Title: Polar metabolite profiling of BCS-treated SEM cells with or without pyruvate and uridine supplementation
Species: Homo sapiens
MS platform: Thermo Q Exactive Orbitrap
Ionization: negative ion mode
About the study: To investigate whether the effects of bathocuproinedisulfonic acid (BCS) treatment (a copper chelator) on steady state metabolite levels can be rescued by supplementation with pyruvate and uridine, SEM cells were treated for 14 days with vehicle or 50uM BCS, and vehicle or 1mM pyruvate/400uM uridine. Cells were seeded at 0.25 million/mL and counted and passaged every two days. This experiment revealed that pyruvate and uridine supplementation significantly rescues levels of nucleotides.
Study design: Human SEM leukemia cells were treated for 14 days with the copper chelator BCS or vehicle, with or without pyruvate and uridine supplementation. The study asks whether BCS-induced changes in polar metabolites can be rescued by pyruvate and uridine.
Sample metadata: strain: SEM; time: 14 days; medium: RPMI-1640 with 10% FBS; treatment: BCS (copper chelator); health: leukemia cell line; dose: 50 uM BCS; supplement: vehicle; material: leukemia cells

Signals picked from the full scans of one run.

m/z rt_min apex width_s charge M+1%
130.015 7.76 2.2e6 15 - -
91.022 7.83 2.6e6 30 1 2
219.175 7.83 1.9e6 56 - -
130.015 7.93 3.1e6 15 - -
135.030 7.93 2.0e6 21 - -
394.965 7.96 2.9e7 3 1 16
257.981 7.96 4.3e6 3 1 12
306.985 7.96 2.7e6 3 1 14
364.991 7.96 1.4e6 4 - -
94.981 7.98 3.2e6 53 - -
363.038 8.01 3.1e6 15 1 12
381.049 8.01 1.7e6 15 1 12
335.043 8.10 2.1e7 11 1 12
334.047 8.10 4.9e6 11 - -
163.025 8.14 7.1e7 12 1 6
103.004 8.14 1.7e7 12 1 3
337.059 8.14 4.8e6 6 1 13
355.052 8.14 4.7e6 11 1 13
145.014 8.14 2.8e6 14 - -
307.048 8.15 1.7e7 9 1 10
306.052 8.15 4.3e6 9 - -
165.040 8.16 1.8e7 10 1 5
394.966 8.18 3.0e8 3 1 17
306.985 8.18 3.0e7 3 1 14
364.991 8.18 1.5e7 3 1 16
362.993 8.18 6.2e6 3 - -
260.992 8.18 2.5e6 3 - -
276.987 8.18 1.4e6 6 - -
257.981 8.18 3.2e7 3 - -
152.989 8.18 6.1e6 6 - -
259.984 8.18 4.8e6 3 - -
169.992 8.18 4.6e6 6 - -
275.013 8.18 4.4e6 3 - -
197.808 8.18 2.1e6 6 - -
350.976 8.18 1.8e6 3 - -
195.811 8.18 1.7e6 6 - -
135.030 8.21 7.8e7 9 1 4
309.064 8.21 3.7e6 8 1 11
327.057 8.21 3.7e6 9 1 11
226.996 8.23 3.7e7 10 1 7
279.053 8.23 2.4e7 7 1 9
245.043 8.23 7.3e6 7 1 8
278.057 8.23 6.0e6 7 - -
316.991 8.23 1.9e6 9 1 12
320.998 8.25 4.9e6 9 1 6
142.999 8.26 9.7e6 13 1 5
173.009 8.26 8.8e6 26 1 7
208.986 8.26 5.6e6 19 1 6
99.009 8.26 4.5e6 10 1 5
136.033 8.26 2.9e6 6 - -
226.012 8.26 2.0e6 22 1 8
98.967 8.26 1.7e6 24 - -
88.040 8.26 1.4e6 7 - -
147.030 8.28 3.4e6 24 - -
214.996 8.31 1.9e6 10 - -
145.014 8.33 2.8e8 9 1 6
115.004 8.33 7.5e6 9 1 4
96.970 8.33 4.4e6 13 - -
291.036 8.33 3.1e6 7 1 12
180.991 8.33 2.6e6 9 1 4
71.014 8.33 1.7e6 12 - -
161.009 8.33 1.6e6 13 1 6
88.004 8.33 1.5e6 9 - -
337.041 8.35 2.4e6 9 1 11
174.041 8.36 3.9e6 23 - -
391.033 8.36 3.6e6 9 1 13
190.036 8.38 1.2e7 15 1 6
394.965 8.46 1.8e8 3 1 17
257.981 8.46 2.6e7 3 1 14
306.985 8.46 1.7e7 3 1 13
364.991 8.46 8.2e6 3 1 14
138.986 8.46 3.5e6 6 - -
152.989 8.46 3.4e6 6 - -
169.992 8.46 3.0e6 6 - -
362.993 8.46 2.6e6 3 - -
275.013 8.46 2.1e6 3 1 13
89.024 8.48 1.6e6 38 - -
139.985 8.54 2.2e6 12 - -
195.051 8.69 4.1e6 11 1 7
165.040 8.71 2.5e7 12 1 6
339.074 8.71 5.1e6 9 1 11
219.175 8.71 1.9e6 40 - -
94.981 8.74 3.6e6 30 - -
168.012 8.76 6.0e6 13 1 8
365.054 8.76 2.8e6 13 1 13
130.051 8.79 2.6e6 10 1 6
91.022 8.79 2.5e6 43 1 2
331.072 8.81 5.2e6 20 - -
383.047 8.84 1.8e6 9 1 13
191.020 8.89 1.7e7 16 1 7
367.052 8.89 9.5e6 8 1 13
101.024 8.89 1.7e6 13 - -
349.059 8.89 1.5e6 3 1 11
664.119 8.89 1.4e6 9 1 31
375.038 8.91 5.0e6 6 1 13
393.048 8.91 2.3e6 6 1 16
189.004 8.91 2.3e6 12 - -
365.036 8.91 1.5e6 10 - -
117.019 8.91 1.5e6 69 - -
124.007 8.94 1.1e7 4 - -
